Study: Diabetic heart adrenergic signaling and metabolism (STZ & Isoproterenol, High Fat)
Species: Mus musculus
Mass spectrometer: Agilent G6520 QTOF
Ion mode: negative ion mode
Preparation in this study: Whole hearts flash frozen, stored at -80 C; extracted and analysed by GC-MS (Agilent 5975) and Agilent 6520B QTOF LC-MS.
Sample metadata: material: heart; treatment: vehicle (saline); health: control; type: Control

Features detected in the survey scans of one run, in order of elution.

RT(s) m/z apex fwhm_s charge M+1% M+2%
822 154.905 3.6e3 16 - - -
822 405.137 8.3e2 13 - - -
823 280.218 9.7e2 7 - - -
823 489.257 9.0e2 14 - - -
825 333.044 1.9e3 11 - - -
825 260.865 9.2e2 17 - - -
825 204.962 8.5e2 7 - - -
825 196.908 7.9e2 12 - - -
828 407.259 9.1e2 24 - - -
831 885.515 1.4e3 135 - - -
832 291.909 2.0e3 8 - - -
832 837.351 9.6e2 10 - - -
833 307.884 2.0e3 8 - - -
833 229.930 1.2e3 10 - - -
833 870.539 7.9e2 25 - - -
834 243.905 3.2e3 8 - - -
834 227.933 3.0e3 8 - - -
834 189.976 2.1e3 10 - - -
834 267.949 1.8e3 6 - - -
834 229.928 1.7e3 8 - - -
834 245.903 1.7e3 9 - - -
834 275.937 1.1e3 7 - - -
834 136.882 8.8e2 91 - - -
834 211.957 8.2e2 9 - - -
835 324.990 3.8e3 6 - - -
835 225.939 3.4e3 7 - - -
835 209.966 2.5e3 8 - - -
835 346.970 2.0e3 8 - - -
835 251.975 1.4e3 8 - - -
835 205.951 1.1e3 5 - - -
835 473.995 1.0e3 7 - - -
835 495.974 9.7e2 6 - - -
835 155.003 8.8e2 7 - - -
835 301.864 8.1e2 7 - - -
836 71.008 4.0e3 9 - - -
836 305.007 2.0e3 7 - - -
836 342.960 9.1e2 7 - - -
836 965.586 8.4e2 9 1 67 -
837 88.034 4.1e3 9 - - -
837 134.886 2.3e3 26 - - -
837 525.966 1.3e3 7 - - -
837 547.949 1.2e3 6 - - -
837 531.973 9.0e2 7 - - -
838 394.932 1.8e3 6 - - -
839 360.984 2.8e3 7 - - -
839 561.965 1.9e3 7 - - -
840 539.986 1.8e3 8 - - -
840 524.005 1.5e3 8 - - -
840 577.945 1.2e3 4 - - -
840 599.925 1.1e3 8 - - -
840 545.989 1.1e3 8 - - -
840 541.983 7.8e2 4 - - -
841 583.946 9.3e2 5 - - -
842 448.931 1.1e3 12 - - -
842 466.900 9.8e2 11 - - -
843 337.045 4.1e3 9 1 18 -
843 575.976 3.7e3 9 1 21 -
843 553.994 2.2e3 9 1 21 25
843 591.949 2.1e3 9 1 23 48
843 305.922 1.4e3 10 - - -
843 538.022 1.2e3 7 - - -
843 782.959 8.1e2 8 - - -
843 147.145 8.0e2 11 - - -
844 219.965 3.4e3 15 - - -
844 613.930 2.0e3 9 1 26 -
844 983.962 1.8e3 387 - - -
844 597.961 1.6e3 7 - - -
844 979.600 1.3e3 12 1 73 -
844 603.935 1.1e3 85 - - -
844 359.026 1.0e3 10 - - -
844 147.149 8.2e2 10 - - -
845 185.989 4.4e3 14 - - -
845 560.003 2.2e3 9 1 26 -
845 221.962 1.6e3 14 - - -
845 629.906 9.8e2 10 - - -
845 184.993 3.1e3 14 - - -
845 265.991 2.0e3 11 - - -
845 281.962 1.8e3 15 - - -
845 464.904 1.7e3 12 - - -
845 480.879 9.4e2 12 - - -
845 581.973 8.0e2 8 - - -
846 241.948 4.3e3 16 1 11 42
846 223.981 3.8e3 15 1 10 -
846 305.924 2.3e3 17 - - -
846 225.973 1.3e3 10 - - -
846 256.221 9.3e2 35 - - -
847 259.918 2.2e3 16 - - -
847 265.988 1.6e3 18 - - -
847 289.950 1.0e3 10 - - -
848 790.492 8.2e2 12 - - -
849 321.898 2.0e3 18 - - -
849 379.856 9.9e2 8 - - -
850 258.913 7.8e2 17 - - -
852 959.938 1.4e3 179 - - -
852 156.904 1.3e3 6 - - -
852 292.812 8.5e2 38 - - -
852 503.251 8.4e2 13 - - -
852 461.253 8.0e2 15 - - -
853 138.932 4.4e3 110 - - -
853 238.847 1.2e3 12 - - -
853 443.111 1.0e3 84 - - -
854 110.891 1.3e3 49 - - -
854 249.014 8.7e2 9 - - -
854 248.962 8.0e2 6 - - -
854 342.806 7.9e2 6 - - -
855 154.905 3.6e3 24 - - -
855 441.113 2.2e3 108 - - -
855 276.839 1.5e3 36 - - -
856 160.051 1.2e3 10 - - -
856 405.138 8.0e2 20 - - -
857 60.988 1.7e3 44 - - -
857 294.806 1.4e3 25 - - -
857 222.873 1.1e3 21 - - -
858 154.932 3.2e3 23 - - -
858 407.258 8.4e2 11 - - -
858 472.228 7.9e2 59 - - -
858 358.781 7.9e2 34 - - -
860 868.532 9.9e2 28 - - -
860 310.778 8.8e2 20 - - -
861 419.043 1.4e3 37 - - -
861 156.905 1.2e3 12 - - -
861 909.518 1.1e3 17 - - -
862 523.055 2.4e3 8 - - -
862 509.062 9.0e2 10 - - -
863 525.038 2.5e3 9 1 21 -
863 577.984 1.4e3 9 - - -
863 509.056 1.1e3 10 - - -
865 515.261 7.9e2 21 - - -
867 108.894 1.7e3 55 - - -
867 828.959 1.1e3 135 - - -
867 238.851 8.8e2 19 - - -
867 198.941 8.1e2 27 - - -
867 210.902 8.0e2 17 - - -
868 116.954 1.6e3 55 - - -
869 247.028 1.3e3 28 - - -
869 260.866 1.1e3 36 - - -
870 114.918 9.4e2 31 - - -
870 345.071 9.0e2 33 - - -
871 248.960 1.0e3 75 - - -
871 443.114 8.9e2 16 - - -
872 204.901 2.2e3 121 - - -
872 294.805 1.1e3 24 - - -
872 381.071 1.0e3 17 - - -
872 180.940 8.1e2 67 - - -
873 582.167 9.1e2 13 - - -
874 470.234 1.0e3 32 - - -
875 253.036 1.1e3 12 - - -
878 278.834 1.0e3 29 - - -
878 711.911 8.0e2 56 - - -
881 198.943 9.6e2 8 - - -
883 294.809 1.0e3 31 - - -
884 258.906 9.1e2 39 - - -
887 198.940 1.0e3 30 - - -
887 325.011 1.0e3 37 - - -
887 249.013 8.4e2 7 - - -
888 154.925 3.0e3 10 - - -
888 278.832 7.9e2 13 - - -
889 280.221 1.2e3 39 - - -
892 176.033 1.0e3 8 - - -
892 581.347 7.9e2 9 - - -
892 263.082 7.9e2 7 - - -
894 501.246 9.7e2 19 - - -
895 256.223 9.3e2 82 - - -
895 383.039 9.1e2 16 - - -
896 245.073 3.5e3 14 - - -
897 399.012 1.5e3 14 - - -
897 489.254 1.3e3 51 - - -
900 515.262 9.4e2 35 - - -
902 276.976 1.3e3 12 - - -
903 154.927 3.2e3 11 - - -
903 261.003 1.1e3 8 - - -
903 156.902 9.0e2 24 - - -
903 278.834 8.1e2 29 - - -
903 443.118 8.0e2 14 - - -
904 210.911 8.1e2 16 - - -
907 407.261 1.5e3 48 - - -
907 116.954 1.3e3 16 - - -
908 280.225 8.1e2 5 - - -
911 136.927 1.5e3 63 - - -
912 236.847 1.7e3 12 - - -
912 122.959 1.3e3 80 - - -
912 258.025 1.0e3 9 - - -
912 249.022 8.0e2 6 - - -
913 529.264 7.9e2 34 - - -
917 603.935 1.3e3 245 - - -
918 345.073 1.3e3 52 - - -
919 272.040 1.4e3 10 - - -
919 515.266 1.0e3 21 - - -
920 327.046 1.3e3 9 - - -
920 271.089 1.1e3 10 - - -
921 470.235 1.4e3 89 - - -
921 272.045 1.2e3 11 - - -
921 517.255 8.1e2 42 - - -
922 467.014 1.8e3 11 - - -
923 828.959 1.3e3 468 - - -
923 503.252 1.0e3 77 - - -
923 444.220 8.3e2 27 - - -
924 482.990 2.3e3 13 1 22 -
924 194.897 8.8e2 12 - - -
924 518.964 7.9e2 10 - - -
